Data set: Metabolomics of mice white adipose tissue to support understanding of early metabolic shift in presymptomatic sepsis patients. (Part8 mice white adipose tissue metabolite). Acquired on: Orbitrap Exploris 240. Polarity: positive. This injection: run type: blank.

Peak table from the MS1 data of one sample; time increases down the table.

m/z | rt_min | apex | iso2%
113.096 | 7.17 | 1.3e5 | -
97.065 | 7.17 | 1.2e5 | -
135.080 | 7.17 | 1.2e5 | -
197.117 | 7.19 | 1.6e5 | -
116.986 | 7.19 | 1.4e5 | -
123.055 | 7.19 | 8.9e4 | -
69.070 | 7.19 | 8.6e4 | -
98.096 | 7.19 | 7.3e4 | -
621.393 | 7.20 | 4.5e5 | -
99.080 | 7.20 | 1.2e5 | -
102.128 | 7.20 | 9.7e4 | -
643.406 | 7.21 | 3.6e5 | -
228.149 | 7.21 | 3.4e5 | -
434.275 | 7.21 | 2.9e5 | -
117.091 | 7.22 | 2.6e5 | -
207.159 | 7.22 | 2.6e5 | -
207.099 | 7.22 | 1.4e5 | -
175.133 | 7.22 | 1.3e5 | -
233.115 | 7.23 | 3.6e5 | -
665.420 | 7.23 | 3.1e5 | -
128.071 | 7.23 | 1.1e5 | -
239.126 | 7.23 | 1.0e5 | -
205.086 | 7.23 | 8.0e4 | -
101.060 | 7.24 | 3.5e5 | -
687.432 | 7.24 | 3.1e5 | -
235.154 | 7.24 | 2.1e5 | -
181.122 | 7.24 | 1.6e5 | -
131.107 | 7.24 | 1.4e5 | -
120.102 | 7.24 | 9.9e4 | -
279.101 | 7.24 | 8.3e4 | -
127.015 | 7.25 | 4.3e5 | -
167.055 | 7.27 | 4.1e5 | -
753.427 | 7.27 | 3.8e5 | -
149.045 | 7.27 | 3.1e5 | -
193.122 | 7.27 | 2.0e5 | -
123.117 | 7.29 | 3.8e5 | -
226.191 | 7.31 | 3.7e5 | -
195.138 | 7.31 | 2.6e5 | -
84.960 | 7.31 | 2.1e5 | -
211.133 | 7.32 | 2.0e5 | -
213.149 | 7.34 | 2.8e5 | -
341.244 | 7.40 | 4.2e5 | -
199.180 | 7.40 | 3.3e5 | -
852.329 | 7.41 | 4.5e5 | -
715.613 | 7.43 | 4.1e5 | -
892.467 | 7.48 | 4.2e5 | -
167.107 | 7.50 | 4.0e5 | -
293.196 | 7.53 | 3.7e5 | -
186.149 | 7.54 | 3.8e5 | -
88.021 | 7.55 | 4.0e5 | -
239.059 | 7.57 | 2.6e5 | -
151.112 | 7.58 | 3.9e5 | -
315.134 | 7.58 | 3.9e5 | -
215.164 | 7.58 | 2.7e5 | -
179.143 | 7.59 | 2.9e5 | -
227.127 | 7.59 | 2.5e5 | -
225.110 | 7.63 | 3.5e5 | -
213.148 | 7.63 | 2.7e5 | -
225.148 | 7.64 | 1.8e5 | -
84.960 | 7.65 | 1.6e5 | -
201.148 | 7.66 | 3.1e5 | -
187.133 | 7.67 | 3.3e5 | -
137.096 | 7.67 | 3.0e5 | -
311.183 | 7.67 | 2.9e5 | -
173.117 | 7.67 | 2.3e5 | -
271.190 | 7.67 | 2.2e5 | -
171.102 | 7.67 | 2.0e5 | -
536.406 | 7.68 | 2.2e5 | -
239.128 | 7.69 | 2.7e5 | -
169.122 | 7.69 | 2.5e5 | -
123.117 | 7.70 | 2.2e5 | -
353.266 | 7.70 | 1.9e5 | -
167.091 | 7.70 | 1.9e5 | -
682.290 | 7.72 | 2.7e5 | -
226.951 | 7.72 | 1.9e5 | -
239.164 | 7.72 | 1.9e5 | -
249.185 | 7.73 | 2.5e5 | -
256.191 | 7.73 | 2.3e5 | -
177.127 | 7.73 | 1.7e5 | -
281.051 | 7.74 | 4.0e5 | -
246.222 | 7.75 | 3.7e5 | -
151.148 | 7.76 | 3.9e5 | -
199.180 | 7.76 | 3.8e5 | -
133.101 | 7.76 | 2.9e5 | -
121.101 | 7.76 | 2.4e5 | -
90.977 | 7.77 | 4.0e5 | -
123.080 | 7.78 | 2.7e5 | -
221.154 | 7.79 | 1.8e5 | -
195.138 | 7.80 | 3.7e5 | -
241.178 | 7.80 | 3.1e5 | -
217.143 | 7.80 | 2.7e5 | -
304.894 | 7.82 | 4.2e5 | -
99.044 | 7.82 | 1.8e5 | -
264.873 | 7.83 | 2.5e5 | -
88.968 | 7.83 | 2.1e5 | -
229.143 | 7.83 | 1.4e5 | -
130.086 | 7.83 | 1.4e5 | -
183.138 | 7.84 | 2.9e5 | -
269.175 | 7.84 | 2.2e5 | -
215.164 | 7.85 | 4.5e5 | -
